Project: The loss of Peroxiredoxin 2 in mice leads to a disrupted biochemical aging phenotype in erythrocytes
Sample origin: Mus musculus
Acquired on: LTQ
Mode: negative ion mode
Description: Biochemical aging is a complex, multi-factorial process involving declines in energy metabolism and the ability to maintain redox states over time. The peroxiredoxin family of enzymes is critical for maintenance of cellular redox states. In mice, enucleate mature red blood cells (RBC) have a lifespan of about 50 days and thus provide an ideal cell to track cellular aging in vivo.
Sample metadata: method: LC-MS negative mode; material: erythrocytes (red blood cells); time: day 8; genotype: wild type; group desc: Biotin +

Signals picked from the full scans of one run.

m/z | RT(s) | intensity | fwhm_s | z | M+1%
230.1 | 370 | 5.6e3 | 29 | - | -
679.7 | 370 | 5.1e3 | 13 | - | -
118.2 | 370 | 4.8e3 | 27 | - | -
716.7 | 370 | 4.7e3 | 4 | - | -
837.5 | 370 | 4.4e3 | 6 | - | -
354.1 | 370 | 4.3e3 | 8 | - | -
393.5 | 370 | 4.2e3 | 5 | - | -
562.6 | 370 | 4.1e3 | 6 | - | -
408.3 | 370 | 3.5e3 | 4 | - | -
222.2 | 370 | 3.0e3 | 13 | - | -
366.6 | 370 | 2.9e3 | 3 | - | -
273.4 | 370 | 2.6e3 | 6 | - | -
555.3 | 370 | 2.3e3 | 3 | - | -
394.5 | 370 | 2.2e3 | 4 | - | -
414.0 | 370 | 2.0e3 | 4 | - | -
506.4 | 370 | 1.1e4 | 16 | - | -
748.9 | 370 | 7.5e3 | 6 | 1 | 45
374.2 | 370 | 7.1e3 | 3 | - | -
715.5 | 370 | 4.9e3 | 8 | - | -
700.2 | 370 | 4.3e3 | 3 | - | -
425.3 | 370 | 3.2e3 | 6 | - | -
426.6 | 370 | 2.6e3 | 3 | - | -
855.0 | 370 | 2.5e3 | 3 | - | -
868.3 | 370 | 2.3e3 | 3 | - | -
736.4 | 370 | 2.3e3 | 9 | - | -
800.3 | 370 | 1.8e3 | 3 | - | -
606.1 | 370 | 1.6e3 | 5 | - | -
498.9 | 370 | 1.5e3 | 3 | - | -
182.2 | 371 | 8.8e3 | 42 | - | -
147.1 | 371 | 7.5e3 | 37 | - | -
884.3 | 371 | 6.6e3 | 6 | - | -
280.4 | 371 | 5.8e3 | 10 | - | -
421.4 | 371 | 5.7e3 | 5 | - | -
817.8 | 371 | 4.9e3 | 6 | - | -
275.0 | 371 | 4.0e3 | 9 | - | -
929.4 | 371 | 3.4e3 | 6 | - | -
591.6 | 371 | 2.9e3 | 3 | - | -
224.2 | 371 | 2.6e3 | 14 | - | -
369.4 | 371 | 2.6e3 | 7 | - | -
440.9 | 371 | 2.5e3 | 3 | - | -
234.2 | 371 | 2.4e3 | 7 | - | -
619.8 | 371 | 2.2e3 | 2 | - | -
610.6 | 371 | 2.1e3 | 3 | - | -
793.9 | 371 | 1.0e4 | 6 | - | -
653.2 | 371 | 9.1e3 | 4 | - | -
507.5 | 371 | 7.3e3 | 6 | - | -
929.8 | 371 | 6.4e3 | 4 | - | -
749.2 | 371 | 5.6e3 | 4 | 1 | 59
841.1 | 371 | 4.6e3 | 8 | - | -
632.7 | 371 | 4.6e3 | 3 | - | -
895.7 | 371 | 4.2e3 | 3 | - | -
690.7 | 371 | 4.0e3 | 3 | - | -
703.5 | 371 | 3.4e3 | 12 | - | -
451.5 | 371 | 3.1e3 | 7 | - | -
457.2 | 371 | 3.0e3 | 4 | - | -
388.4 | 371 | 2.9e3 | 3 | - | -
904.7 | 371 | 2.8e3 | 5 | - | -
828.4 | 371 | 2.7e3 | 3 | - | -
303.4 | 371 | 2.6e3 | 7 | - | -
683.3 | 371 | 2.4e3 | 6 | - | -
780.3 | 371 | 2.3e3 | 3 | - | -
329.1 | 371 | 1.0e4 | 4 | - | -
270.6 | 371 | 7.1e3 | 3 | - | -
640.4 | 371 | 4.6e3 | 7 | - | -
711.2 | 371 | 4.4e3 | 3 | - | -
358.5 | 371 | 4.3e3 | 4 | - | -
194.2 | 371 | 3.4e3 | 11 | - | -
422.3 | 371 | 2.9e3 | 3 | - | -
340.5 | 371 | 2.9e3 | 5 | - | -
349.4 | 371 | 2.8e3 | 3 | - | -
745.7 | 371 | 2.7e3 | 3 | - | -
907.2 | 371 | 2.0e3 | 3 | - | -
236.1 | 371 | 2.0e3 | 6 | - | -
502.6 | 371 | 1.9e3 | 4 | - | -
802.7 | 371 | 1.4e3 | 5 | - | -
661.8 | 372 | 5.8e3 | 9 | - | -
735.4 | 372 | 5.4e3 | 6 | - | -
468.4 | 372 | 5.0e3 | 4 | - | -
902.5 | 372 | 4.3e3 | 3 | - | -
694.2 | 372 | 4.1e3 | 3 | - | -
829.6 | 372 | 3.5e3 | 4 | - | -
805.4 | 372 | 3.3e3 | 6 | - | -
407.7 | 372 | 3.0e3 | 3 | - | -
822.5 | 372 | 2.2e3 | 4 | - | -
453.5 | 372 | 1.9e3 | 8 | - | -
628.5 | 372 | 1.8e3 | 3 | - | -
338.2 | 372 | 1.8e3 | 3 | - | -
857.6 | 372 | 1.2e4 | 3 | - | -
423.4 | 372 | 4.8e3 | 6 | - | -
208.2 | 372 | 3.7e3 | 8 | - | -
549.3 | 372 | 3.6e3 | 3 | - | -
592.5 | 372 | 3.6e3 | 9 | 1 | 47
521.4 | 372 | 3.2e3 | 3 | - | -
751.4 | 372 | 2.8e3 | 3 | - | -
416.6 | 372 | 2.5e3 | 6 | - | -
140.2 | 372 | 2.1e3 | 4 | - | -
735.0 | 373 | 4.6e3 | 9 | - | -
495.2 | 373 | 3.0e3 | 2 | - | -
366.4 | 373 | 2.7e3 | 6 | - | -
395.6 | 373 | 2.3e3 | 4 | - | -
